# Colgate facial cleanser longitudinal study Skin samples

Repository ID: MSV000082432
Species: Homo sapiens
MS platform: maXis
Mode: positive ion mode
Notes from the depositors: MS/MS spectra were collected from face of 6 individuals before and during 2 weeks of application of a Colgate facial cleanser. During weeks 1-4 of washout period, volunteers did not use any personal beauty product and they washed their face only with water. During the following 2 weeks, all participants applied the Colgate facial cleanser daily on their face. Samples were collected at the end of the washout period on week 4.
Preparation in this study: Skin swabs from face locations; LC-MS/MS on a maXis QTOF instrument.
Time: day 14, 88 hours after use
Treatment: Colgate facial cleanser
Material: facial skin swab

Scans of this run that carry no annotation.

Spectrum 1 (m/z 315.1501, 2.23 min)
102.093:472 139.104:140 144.021:76 149.062:521 181.088:192 185.046:195 185.085:189 187.089:128 194.063:207 194.912:58 197.126:99 209.082:361 211.147:166 213.073:169 218.015:198 223.105:230 250.079:151 253.122:166 255.120:999 271.164:119 281.102:184 295.060:149

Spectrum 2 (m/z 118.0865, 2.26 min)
117.018:217 118.086:999

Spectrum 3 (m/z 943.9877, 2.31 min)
165.084:60 217.118:115 246.097:108 259.949:59 273.108:48 281.927:69 327.150:54 354.205:57 423.120:78 424.477:86 432.076:77 452.106:53 471.187:54 530.052:62 539.182:48 552.007:54 667.124:59 769.988:74 790.197:68 843.350:63 884.148:90 943.985:999

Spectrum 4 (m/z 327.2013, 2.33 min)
116.072:633 122.071:511 133.086:821 136.074:621 169.134:577 177.113:988 183.078:533 183.110:544 192.013:488 211.086:755 213.122:466 217.014:755 225.223:577 240.149:577 266.108:522 267.263:633 283.167:633 299.077:943 304.033:566 311.162:477 318.109:522 325.161:999

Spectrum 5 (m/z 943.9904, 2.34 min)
249.114:98 276.074:131 281.139:91 293.155:56 295.075:65 309.142:61 353.159:61 366.008:65 372.152:60 411.108:46 425.089:68 439.176:51 451.940:51 518.270:63 606.195:85 679.180:83 691.043:45 741.386:116 790.312:101 877.614:63 902.018:85 943.984:999

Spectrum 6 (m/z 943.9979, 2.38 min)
151.043:105 195.060:88 237.099:112 278.076:69 304.122:81 314.159:111 321.025:82 350.085:73 368.064:97 380.007:79 389.860:120 416.007:94 437.080:73 454.927:101 455.137:112 467.065:77 543.233:124 600.201:101 621.177:77 863.405:103 940.838:97 943.989:999

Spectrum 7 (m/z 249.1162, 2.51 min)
98.975:77 120.078:98 131.081:109 135.118:128 140.004:64 159.084:189 187.074:90 187.142:104 188.127:145 189.087:151 197.028:140 213.107:72 213.150:140 219.103:166 225.078:136 231.114:190 233.118:96 249.115:999

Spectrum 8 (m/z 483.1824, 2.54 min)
110.074:76 129.101:93 136.015:61 181.046:55 192.028:54 199.144:70 210.102:58 214.081:62 255.129:67 271.117:63 285.179:61 297.113:52 315.112:58 316.121:67 335.086:54 345.105:57 373.136:56 441.262:61 441.313:74 481.218:137 481.261:411 483.186:999

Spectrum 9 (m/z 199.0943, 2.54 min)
114.972:87 121.066:29 122.105:101 130.123:19 160.923:101 161.945:51 176.968:101 199.091:999

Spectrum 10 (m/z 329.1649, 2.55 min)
87.046:183 95.084:234 97.106:278 107.050:651 127.033:174 151.077:183 159.074:256 171.154:177 173.057:341 199.146:737 214.170:234 233.085:187 254.117:297 257.121:237 260.969:196 267.009:190 269.134:999 270.139:351 275.129:392 293.213:190 327.171:199 327.250:231

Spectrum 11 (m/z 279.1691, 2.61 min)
120.079:804 132.102:157 156.823:42 157.128:27 166.093:117 198.112:135 204.782:77 221.080:117 231.102:84 233.130:75 233.160:261 236.137:80 240.065:102 255.022:142 261.168:71 279.166:999

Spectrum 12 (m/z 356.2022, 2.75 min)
99.091:165 140.082:144 153.049:84 155.126:105 167.068:101 181.117:165 183.098:174 184.106:141 199.088:88 225.093:39 229.161:133 237.173:114 244.940:107 260.023:111 279.162:34 281.164:39 295.176:107 336.163:39 338.164:96 345.100:133 354.191:403 356.204:999

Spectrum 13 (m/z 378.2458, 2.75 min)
107.082:229 111.083:662 121.113:244 131.086:193 136.103:205 140.068:259 188.128:223 189.107:274 203.129:229 207.096:193 228.113:205 230.136:229 242.142:274 249.183:484 256.042:220 307.179:199 324.218:719 333.081:238 339.201:196 342.228:999 355.187:235 378.249:683

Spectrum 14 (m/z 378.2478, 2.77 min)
83.079:214 101.054:202 139.053:202 190.171:224 203.176:343 215.144:296 230.133:337 232.069:227 249.183:794 260.199:217 267.186:321 279.159:233 297.213:306 306.206:221 314.155:208 324.209:999 342.213:255 342.238:350 356.179:224 360.213:255 360.236:233 361.696:221

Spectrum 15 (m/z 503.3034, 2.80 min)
89.062:180 129.103:195 133.086:602 156.077:168 157.136:205 164.070:174 177.111:369 179.126:186 181.049:230 185.142:180 200.127:223 221.142:307 267.158:155 283.055:199 311.171:164 343.101:174 347.114:158 385.216:164 415.251:245 452.272:155 500.203:171 503.298:999

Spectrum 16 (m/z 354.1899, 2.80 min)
116.052:51 199.076:94 230.162:41 237.129:77 238.079:77 243.133:82 252.967:62 265.109:52 267.148:68 275.198:52 276.118:56 279.151:68 283.152:50 287.058:41 291.104:80 295.146:41 297.163:63 332.036:43 335.159:49 337.179:62 338.179:59 354.186:999

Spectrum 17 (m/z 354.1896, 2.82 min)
153.102:61 159.962:70 164.101:58 194.006:41 200.101:51 217.077:49 259.129:34 281.146:42 295.233:56 296.155:34 297.163:50 302.219:106 335.157:56 335.196:52 336.143:38 336.187:46 340.082:72 340.176:38 352.180:40 352.224:44 352.355:34 354.187:999

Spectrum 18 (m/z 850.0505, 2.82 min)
197.051:61 232.938:53 237.951:65 290.918:60 339.059:81 391.180:59 440.005:56 476.953:56 495.969:64 505.154:60 506.128:55 533.186:66 543.954:132 655.973:68 656.010:74 675.959:154 807.998:999 808.117:61 808.996:220 809.999:63 814.247:55 850.049:476

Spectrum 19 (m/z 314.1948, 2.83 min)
114.063:162 119.091:175 127.151:195 143.989:149 149.057:549 150.059:134 185.140:162 188.073:162 189.030:131 222.054:190 222.143:177 239.166:147 240.167:263 243.064:197 254.185:131 256.158:144 272.179:124 278.171:238 279.117:129 280.186:167 294.159:131 296.183:999

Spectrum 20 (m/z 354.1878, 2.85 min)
120.078:93 121.043:122 188.012:99 205.081:84 209.072:64 213.806:58 217.128:66 238.069:55 245.159:78 254.083:99 263.085:55 267.118:75 278.092:58 283.159:72 291.008:103 299.122:52 321.182:76 334.160:106 336.174:63 337.215:78 352.187:72 354.190:999

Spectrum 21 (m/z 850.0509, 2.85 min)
236.956:140 256.134:89 266.195:122 319.897:131 328.988:99 330.013:87 340.051:96 349.058:105 354.192:134 361.148:108 434.962:119 502.114:86 527.172:102 543.935:141 563.992:89 675.970:209 676.043:107 808.014:999 808.911:149 808.986:102 809.023:171 810.002:102

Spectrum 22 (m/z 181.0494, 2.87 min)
83.085:97 97.065:112 138.031:55 153.051:47 154.075:16 165.093:62 181.046:999

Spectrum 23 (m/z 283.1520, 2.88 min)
123.035:663 125.130:672 139.072:575 163.047:716 167.073:601 181.054:999 182.051:442 213.156:451 219.207:300 225.095:371 225.237:539 228.006:283 243.214:371 243.239:557 247.227:716 249.127:654 255.108:362 260.924:300 264.061:433 265.246:398 281.077:274 281.147:592

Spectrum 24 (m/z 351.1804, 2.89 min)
124.081:178 134.106:171 186.091:119 187.108:97 195.123:181 199.166:162 203.090:404 219.118:121 233.061:174 291.171:105 292.190:95 293.173:152 303.143:145 313.229:126 327.158:188 331.142:133 335.199:128 347.184:150 349.002:128 349.207:269 349.241:133 351.180:999

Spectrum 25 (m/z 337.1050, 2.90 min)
85.097:77 120.076:65 139.108:115 156.137:91 171.016:56 171.115:101 177.068:87 182.129:79 184.073:92 199.142:54 214.116:59 219.109:84 233.090:74 245.086:70 245.135:85 245.154:66 281.170:70 298.179:64 317.159:70 319.174:132 333.022:59 337.106:999

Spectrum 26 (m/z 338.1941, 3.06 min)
85.036:51 167.080:46 179.071:88 179.098:30 188.080:45 198.967:33 205.118:29 211.148:62 227.135:40 250.137:40 252.139:35 253.166:35 255.114:31 260.155:38 262.138:34 286.177:38 295.259:43 319.185:43 320.179:76 321.139:60 336.187:30 338.196:999

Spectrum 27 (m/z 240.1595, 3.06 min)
91.053:491 97.068:870 110.876:138 136.079:155 147.114:999 163.079:379 165.125:663 194.147:396 205.198:551 213.102:310

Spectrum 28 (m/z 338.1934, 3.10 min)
87.098:78 98.021:76 197.146:75 203.067:71 211.092:63 215.139:69 217.064:65 261.039:145 263.164:72 266.187:65 279.152:65 279.197:65 281.202:70 302.053:70 302.179:78 304.185:91 320.186:146 321.148:75 321.188:75 333.224:78 336.184:324 338.196:999

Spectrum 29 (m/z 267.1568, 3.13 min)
99.078:205 109.104:134 123.080:349 139.069:172 141.096:123 147.073:136 157.062:177 163.112:172 173.078:156 173.125:109 188.989:147 190.060:177 197.104:123 209.078:126 209.129:147 231.132:101 249.104:590 249.140:139 250.155:221 251.232:164 265.149:188 267.155:999

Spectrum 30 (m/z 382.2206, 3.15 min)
130.086:117 156.070:115 195.113:141 201.136:99 211.094:95 223.089:100 225.115:114 237.061:107 267.125:87 308.217:87 323.185:184 325.143:87 326.233:109 337.188:112 338.202:89 345.249:97 360.094:92 363.240:95 366.227:112 369.004:120 380.208:244 382.220:999

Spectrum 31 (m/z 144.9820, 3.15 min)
121.967:999 144.981:777

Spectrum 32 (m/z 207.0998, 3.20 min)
109.028:140 169.079:258 177.063:175 191.131:120 207.104:999

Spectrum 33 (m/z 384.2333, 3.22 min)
89.058:55 129.091:86 133.079:70 152.086:52 153.080:59 187.966:41 228.200:64 238.108:57 244.885:24 249.111:59 251.022:40 251.127:46 252.221:25 273.152:39 323.085:51 325.063:35 326.198:40 359.105:28 369.197:47 382.139:105 382.224:580 384.238:999

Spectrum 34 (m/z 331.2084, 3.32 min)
123.067:49 127.079:49 149.058:106 150.056:45 169.162:52 170.083:75 177.090:76 181.126:74 210.034:45 216.100:57 220.133:37 221.073:70 229.104:46 245.066:69 246.130:87 277.169:42 279.141:54 279.195:112 289.889:59 326.022:77 329.193:59 331.210:999

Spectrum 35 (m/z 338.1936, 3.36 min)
122.022:30 147.088:37 151.095:51 165.085:50 215.152:29 224.135:30 231.137:42 237.116:32 238.161:48 241.080:31 244.082:42 262.170:32 263.113:47 284.115:30 297.107:32 318.093:27 320.191:58 320.236:29 321.206:49 329.185:51 336.180:258 338.193:999

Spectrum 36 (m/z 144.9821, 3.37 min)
85.054:155 121.966:185 122.971:128 128.066:174 131.963:480 144.981:999

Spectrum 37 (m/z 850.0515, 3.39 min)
168.094:78 175.987:48 202.080:59 254.973:74 266.937:108 297.934:49 299.930:55 349.196:55 411.915:54 431.951:52 451.940:74 467.230:58 472.960:53 517.256:55 523.993:75 543.966:60 655.955:73 675.992:152 715.369:50 808.008:999 809.002:104 809.026:120

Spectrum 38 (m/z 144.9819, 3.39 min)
98.059:138 103.968:182 121.968:785 131.963:234 144.985:999

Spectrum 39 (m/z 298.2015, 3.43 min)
95.088:105 123.118:150 133.059:85 135.118:114 153.089:84 161.094:134 167.127:100 182.103:105 205.154:129 211.071:163 221.054:85 223.167:145 224.168:92 239.085:90 248.076:89 254.164:90 257.236:97 261.045:89 279.140:264 281.182:137 283.161:105 298.197:999

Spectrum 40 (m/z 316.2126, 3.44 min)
105.030:283 149.064:687 161.121:265 163.111:229 171.076:236 207.179:283 211.075:534 212.076:320 212.171:171 225.101:385 237.092:330 241.091:182 254.226:229 263.084:261 279.136:999 280.131:330 297.144:327 297.181:178 298.197:349 298.281:200 300.211:480 314.225:203

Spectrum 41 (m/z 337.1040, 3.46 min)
171.115:53 217.197:53 222.071:63 247.161:64 250.150:53 263.162:229 265.080:68 265.186:57 266.097:79 273.226:47 275.176:62 281.180:51 294.112:45 319.176:89 319.202:54 319.271:32 320.191:117 322.201:51 324.220:59 335.139:84 335.181:227 337.108:999

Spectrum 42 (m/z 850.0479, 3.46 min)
187.147:67 221.952:62 251.131:41 273.144:50 274.989:50 319.944:43 337.960:45 339.948:56 405.932:44 414.208:63 431.969:73 452.970:63 502.668:57 552.225:54 563.992:54 635.977:120 655.990:70 666.193:49 675.974:192 808.008:999 809.006:114 850.051:434

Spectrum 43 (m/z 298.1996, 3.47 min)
89.065:96 99.082:86 109.096:60 123.083:93 125.092:93 139.116:53 175.112:88 177.136:103 201.121:99 202.121:66 205.153:139 206.089:82 222.153:59 223.132:76 223.170:325 239.240:58 252.138:61 252.189:54 257.242:100 263.110:112 296.225:134 298.197:999

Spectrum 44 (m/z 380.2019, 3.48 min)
97.100:117 110.065:93 117.068:97 125.092:88 143.999:89 173.082:91 185.143:97 199.070:81 203.186:84 272.050:101 287.160:94 307.194:110 312.183:91 340.189:86 360.157:96 361.174:106 362.191:125 362.231:110 363.172:88 363.213:110 364.246:101 380.205:999

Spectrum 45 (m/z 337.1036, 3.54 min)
106.070:79 123.116:62 156.074:90 157.100:54 172.124:38 183.097:66 215.126:52 247.082:84 265.082:35 273.239:47 279.111:25 282.211:45 289.173:48 295.108:76 295.974:35 311.196:52 315.919:21 319.200:53 320.186:51 328.205:43 335.168:215 337.099:999

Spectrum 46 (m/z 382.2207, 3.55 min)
93.066:138 136.086:106 145.042:161 166.102:142 183.072:132 223.188:129 224.094:81 225.062:115 281.082:93 291.140:72 306.207:64 309.118:68 321.202:91 331.050:112 331.196:51 343.179:89 347.195:104 355.086:87 364.223:66 374.216:119 380.218:87 382.220:999

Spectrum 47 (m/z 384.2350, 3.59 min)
76.041:9 105.034:14 167.068:18 167.103:9 183.116:10 187.011:9 189.045:11 192.144:9 233.077:9 261.120:10 262.039:11 282.130:11 283.099:10 297.175:11 309.200:25 322.241:17 341.134:10 364.180:10 365.211:16 366.246:9 382.219:132 384.234:999

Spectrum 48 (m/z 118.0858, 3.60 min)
116.972:141 117.060:95 118.087:999

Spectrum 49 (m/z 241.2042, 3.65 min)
84.086:47 95.087:248 121.102:263 123.121:529 124.073:137 157.124:152 160.000:155 195.119:184 199.950:172 203.126:278 223.207:79 224.171:219 226.170:190 236.043:149 241.201:999

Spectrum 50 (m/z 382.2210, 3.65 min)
162.142:92 169.090:80 205.126:169 223.096:94 242.160:119 248.173:85 253.134:98 264.244:127 277.226:108 291.076:75 295.200:115 309.089:89 309.203:75 323.738:105 325.195:99 331.201:82 338.242:125 362.236:124 363.258:82 380.164:187 380.207:200 382.223:999

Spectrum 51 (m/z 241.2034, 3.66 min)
84.084:22 94.067:22 108.099:41 111.077:29 111.114:26 123.117:143 124.121:24 125.097:17 140.150:34 158.128:15 158.151:27 181.165:34 183.152:20 194.125:34 200.199:29 201.104:12 201.158:15 201.183:26 222.143:15 223.204:48 239.027:19 241.203:999

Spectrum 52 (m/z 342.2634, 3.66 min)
95.083:60 127.072:58 140.140:48 153.127:54 155.103:56 163.071:51 181.053:54 183.080:61 183.099:60 196.137:50 227.121:63 233.186:52 279.105:53 299.047:66 308.221:71 309.172:60 322.229:68 324.208:198 326.232:64 340.211:159 340.291:50 342.261:999

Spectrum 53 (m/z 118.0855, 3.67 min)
108.015:111 118.086:999

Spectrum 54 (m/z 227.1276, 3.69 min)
163.109:135 173.124:143 181.121:79 208.136:81 209.112:102 209.144:113 209.185:75 227.124:999

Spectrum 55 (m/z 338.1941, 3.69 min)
137.085:355 139.084:503 179.022:333 210.085:274 238.100:311 243.173:289 263.164:363 269.119:303 276.205:755 277.186:422 277.208:259 278.223:414 282.167:555 283.202:355 286.171:170 293.170:289 297.291:526 301.168:252 304.217:385 320.061:318 321.209:377 336.187:999

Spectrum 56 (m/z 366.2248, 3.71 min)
117.096:69 123.043:61 137.095:57 148.116:76 165.088:78 165.120:53 167.117:66 172.122:48 178.057:56 183.060:64 201.104:52 265.079:54 272.200:49 297.104:41 297.181:47 305.168:49 309.211:58 343.093:51 346.210:51 348.211:60 364.207:99 366.223:999

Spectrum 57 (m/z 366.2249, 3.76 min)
97.101:36 101.063:33 115.077:33 121.109:36 149.000:39 161.059:36 165.088:36 173.101:45 201.112:31 210.158:38 262.147:41 279.163:34 285.152:43 289.211:42 291.187:52 307.198:109 328.222:31 330.200:39 335.187:35 348.211:39 364.210:120 366.222:999

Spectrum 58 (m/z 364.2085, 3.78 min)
93.069:118 113.094:144 125.096:111 149.022:152 155.112:128 175.118:133 187.121:152 189.124:128 203.134:147 230.134:336 245.159:142 251.194:232 265.139:142 269.206:130 276.157:165 303.192:142 304.203:133 305.205:234 326.228:570 327.228:180 344.238:154 364.213:999

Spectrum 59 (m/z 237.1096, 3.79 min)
76.039:89 109.098:112 111.113:154 115.112:192 135.121:239 137.127:130 151.095:201 213.079:106 215.009:112 218.233:38 237.109:999

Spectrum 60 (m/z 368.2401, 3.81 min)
95.047:26 136.072:31 175.025:30 183.097:23 184.105:31 186.036:31 213.088:34 230.147:32 235.115:22 242.143:31 247.174:33 251.083:39 260.153:26 263.164:34 276.201:39 291.205:27 307.194:23 349.185:29 351.174:24 352.267:23 366.223:530 368.239:999

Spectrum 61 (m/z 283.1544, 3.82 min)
95.087:141 130.120:200 133.081:171 137.098:249 191.068:223 193.165:67 221.179:330 223.208:267 239.150:279 242.163:215 247.172:182 261.239:275 263.158:163 265.249:182 271.075:67 281.181:275 283.158:999

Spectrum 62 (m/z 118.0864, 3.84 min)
118.087:999

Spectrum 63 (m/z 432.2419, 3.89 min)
138.016:192 166.075:200 173.125:192 203.066:208 207.138:224 235.093:171 240.109:938 241.111:179 258.110:179 259.093:192 262.066:163 268.112:155 275.228:192 282.199:184 286.117:358 293.207:409 304.124:334 306.138:200 379.222:187 396.186:171 414.211:200 432.241:999
